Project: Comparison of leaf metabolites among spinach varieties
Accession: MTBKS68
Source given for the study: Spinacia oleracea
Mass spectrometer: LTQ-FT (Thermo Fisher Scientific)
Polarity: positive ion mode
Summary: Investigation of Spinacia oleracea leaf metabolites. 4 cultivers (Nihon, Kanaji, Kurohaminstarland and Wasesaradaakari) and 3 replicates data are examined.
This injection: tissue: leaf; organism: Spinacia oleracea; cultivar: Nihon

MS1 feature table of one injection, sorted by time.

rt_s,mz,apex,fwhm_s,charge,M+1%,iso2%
18,235.180,3.9e5,23,1,19,-
18,379.039,8.3e4,49,-,-,-
18,376.044,6.6e4,7,-,-,-
51,380.032,1.8e5,15,-,-,-
55,810.399,8.4e4,24,-,-,-
72,236.184,7.1e4,26,-,-,-
83,235.181,3.3e5,7,1,19,-
85,380.032,1.9e5,37,-,-,-
90,378.035,6.7e5,96,-,-,-
90,236.184,7.2e4,29,-,-,-
90,376.044,7.1e4,8,-,-,-
96,235.180,3.9e5,29,-,-,-
122,380.032,1.8e5,20,-,-,-
122,609.291,8.1e4,21,-,-,-
136,378.035,6.9e5,15,-,-,-
143,235.180,4.3e5,32,1,14,-
143,380.032,2.0e5,8,1,19,-
143,379.038,9.5e4,22,-,-,-
143,236.184,7.9e4,13,-,-,-
143,376.042,7.1e4,55,1,6,-
156,380.032,1.8e5,13,-,-,-
167,380.032,1.7e5,10,-,-,-
167,379.038,7.6e4,24,-,-,-
173,236.184,6.1e4,19,-,-,-
177,540.616,8.9e4,22,3,80,-
177,810.434,6.3e4,73,2,69,-
179,378.035,6.5e5,41,-,-,-
179,380.032,1.8e5,22,-,-,-
179,236.184,7.2e4,13,-,-,-
190,378.035,5.9e5,7,-,-,-
195,235.180,4.5e5,54,1,16,-
195,377.042,1.2e5,94,-,-,-
201,376.038,8.1e5,149,-,-,-
201,380.032,2.2e5,19,1,18,-
201,379.039,1.1e5,44,1,8,38
201,236.184,8.0e4,26,-,-,-
201,810.434,5.9e4,168,2,81,-
212,376.038,6.9e5,16,1,13,-
212,235.181,3.9e5,8,-,-,-
234,376.038,8.2e5,30,1,15,95
234,380.032,2.2e5,28,-,-,-
234,609.263,8.0e4,341,1,26,-
235,236.184,9.1e4,13,-,-,-
246,380.032,1.8e5,11,-,-,-
256,236.184,6.9e4,24,-,-,-
282,235.181,3.3e5,7,-,-,-
290,376.039,5.5e5,11,-,-,-
290,236.184,8.2e4,61,-,-,-
292,380.032,1.9e5,19,-,-,-
299,378.035,6.9e5,52,1,14,-
303,540.612,1.2e5,100,-,-,-
311,810.400,1.1e5,20,-,-,-
313,376.039,4.3e5,13,1,24,-
323,235.180,3.7e5,16,-,-,-
329,235.180,3.3e5,22,1,22,-
329,380.032,1.6e5,21,-,-,-
329,377.041,9.9e4,29,-,-,-
343,376.032,5.6e4,45,-,-,-
350,377.041,9.4e4,13,-,-,-
350,236.184,6.1e4,13,-,-,-
364,378.035,6.2e5,39,-,-,-
369,235.180,7.4e5,21,-,-,-
373,235.165,3.0e6,6,1,14,-
373,352.244,2.9e6,6,-,-,-
373,469.322,9.6e5,8,-,-,-
373,1495.695,8.8e4,14,-,-,-
373,394.318,7.7e4,14,-,-,-
375,236.168,2.5e5,8,-,-,-
385,325.112,4.9e5,7,-,-,-
387,649.217,1.4e5,12,1,29,-
387,459.190,1.1e5,8,-,-,-
388,157.097,1.1e5,8,-,-,-
388,343.123,9.6e4,16,-,-,-
388,325.106,5.5e4,18,-,-,-
391,325.113,5.7e5,12,1,10,-
391,487.165,7.6e4,12,-,-,-
391,504.192,6.4e4,8,-,-,-
391,342.139,5.5e4,10,-,-,-
393,685.238,2.0e5,21,1,23,-
393,1027.354,6.8e4,19,1,48,-
393,378.035,6.5e4,16,-,-,-
397,1044.381,6.3e4,19,1,46,-
398,235.180,7.1e4,13,-,-,-
400,287.123,4.7e5,8,-,-,-
400,629.239,2.7e5,10,-,-,-
400,543.132,2.2e5,10,-,-,-
400,522.202,1.6e5,11,1,27,-
400,287.121,6.7e4,8,-,-,-
402,378.035,1.2e5,10,-,-,-
404,360.150,4.5e5,19,-,-,-
404,381.079,3.2e5,29,1,15,7
404,702.265,2.6e5,17,1,26,-
404,723.195,2.1e5,19,1,28,-
404,1065.311,5.8e4,17,-,-,-
406,242.087,5.2e4,10,-,-,-
408,810.414,8.4e4,10,-,-,-
410,376.038,1.6e5,24,-,-,-
410,378.035,1.3e5,13,1,14,-
410,235.180,7.2e4,13,1,25,-
412,664.115,4.6e5,5,-,-,-
413,308.091,3.2e6,9,1,14,4
415,308.090,2.3e6,6,1,19,6
415,650.206,2.1e5,11,-,-,-
417,198.076,2.0e5,11,-,-,-
417,239.102,1.0e5,8,-,-,-
424,540.191,3.9e5,15,1,22,-
424,239.102,9.2e4,8,-,-,-
426,402.103,1.3e5,9,-,-,-
430,381.079,1.2e5,29,1,15,-
432,360.149,1.6e5,32,1,14,-
435,230.990,7.8e4,8,-,-,-
438,235.180,7.2e4,24,-,-,-
441,378.035,1.3e5,32,-,-,-
445,230.990,1.6e5,10,-,-,-
447,210.061,1.6e5,27,-,-,-
448,230.990,1.8e5,22,1,7,8
448,423.017,8.5e4,22,-,-,-
448,402.087,8.3e4,22,-,-,-
457,360.150,1.6e5,28,1,20,-
457,378.035,1.4e5,24,-,-,-
457,235.180,7.6e4,25,-,-,-
459,552.176,7.2e4,44,-,-,-
460,230.990,1.0e5,10,-,-,-
474,235.180,8.7e4,12,1,19,-
499,378.035,1.5e5,44,-,-,-
499,360.150,9.5e4,26,1,17,-
521,235.180,9.2e4,114,-,-,-
542,378.035,1.4e5,52,-,-,-
558,235.181,7.2e4,14,-,-,-
579,378.035,1.3e5,14,-,-,-
600,308.091,2.0e6,7,1,14,-
600,235.180,8.9e4,109,1,16,-
601,378.035,1.6e5,33,-,-,-
601,500.118,1.3e5,5,-,-,-
601,308.089,1.1e5,9,-,-,-
605,210.061,2.4e5,6,-,-,-
605,402.087,1.3e5,6,-,-,-
605,500.048,7.7e4,8,-,-,-
609,390.103,2.2e5,8,1,19,-
611,198.076,2.0e5,8,1,9,-
611,239.102,1.0e5,8,-,-,-
623,378.035,1.2e5,15,-,-,-
642,378.035,1.3e5,33,-,-,-
652,307.083,1.3e5,14,2,20,-
652,613.158,6.1e4,14,1,16,-
679,378.035,1.3e5,25,-,-,-
702,173.128,2.1e5,17,-,-,-
709,132.102,5.5e4,16,-,-,-
711,173.128,3.4e5,12,1,12,-
715,173.128,2.9e5,15,-,-,-
719,173.129,1.1e5,11,-,-,-
719,235.180,7.1e4,9,-,-,-
722,182.081,1.7e5,8,-,-,-
722,223.107,1.6e5,8,-,-,-
727,235.180,9.3e4,13,-,-,-
735,173.128,6.0e5,10,1,11,-
735,132.102,7.8e4,14,-,-,-
735,173.126,7.5e4,12,-,-,-
740,173.128,4.4e5,6,1,14,-
744,235.180,7.6e4,5,-,-,-
746,173.129,1.1e5,9,-,-,-
779,199.192,2.2e5,10,-,-,-
819,378.035,1.6e5,137,1,15,-
835,378.035,1.6e5,16,-,-,-
849,402.196,6.5e4,12,-,-,-
854,378.035,1.9e5,53,1,14,31
854,235.180,1.1e5,153,1,20,-
855,811.417,7.1e4,381,-,-,-
861,166.086,5.5e4,12,-,-,-
867,208.116,5.5e4,8,-,-,-
867,207.110,5.4e4,13,-,-,-
869,207.112,4.7e5,13,1,24,-
869,166.086,4.2e5,7,1,9,-
869,207.111,9.3e4,15,-,-,-
871,207.113,6.8e5,15,1,16,-
871,609.280,3.5e5,784,1,27,-
871,810.916,1.4e5,436,-,-,-
872,166.086,3.3e5,7,1,12,-
905,378.035,1.7e5,12,1,15,-
931,378.035,1.8e5,31,1,14,-
953,235.180,1.2e5,63,1,23,-
953,645.249,7.8e4,15,1,30,-
956,378.035,1.9e5,84,-,-,-
956,380.032,5.6e4,48,1,19,-
978,346.160,6.9e4,7,-,-,-
979,376.038,2.5e5,477,1,15,-
985,517.227,5.2e4,14,1,38,-
996,385.185,9.5e4,7,1,20,-
1001,965.276,1.1e5,9,1,52,-
1003,376.038,2.3e5,32,-,-,-
1005,205.097,5.4e4,7,-,-,-
1011,307.806,1.5e5,8,-,-,-
1015,246.123,4.2e5,10,1,16,-
1015,593.197,1.5e5,10,1,22,-
1015,246.122,7.9e4,11,-,-,-
1017,205.097,9.9e5,11,1,5,-
1017,409.187,1.9e5,5,1,19,-
1017,205.098,1.3e5,15,-,-,-
1018,737.239,8.0e4,9,1,31,-
1024,633.515,1.2e5,8,-,-,-
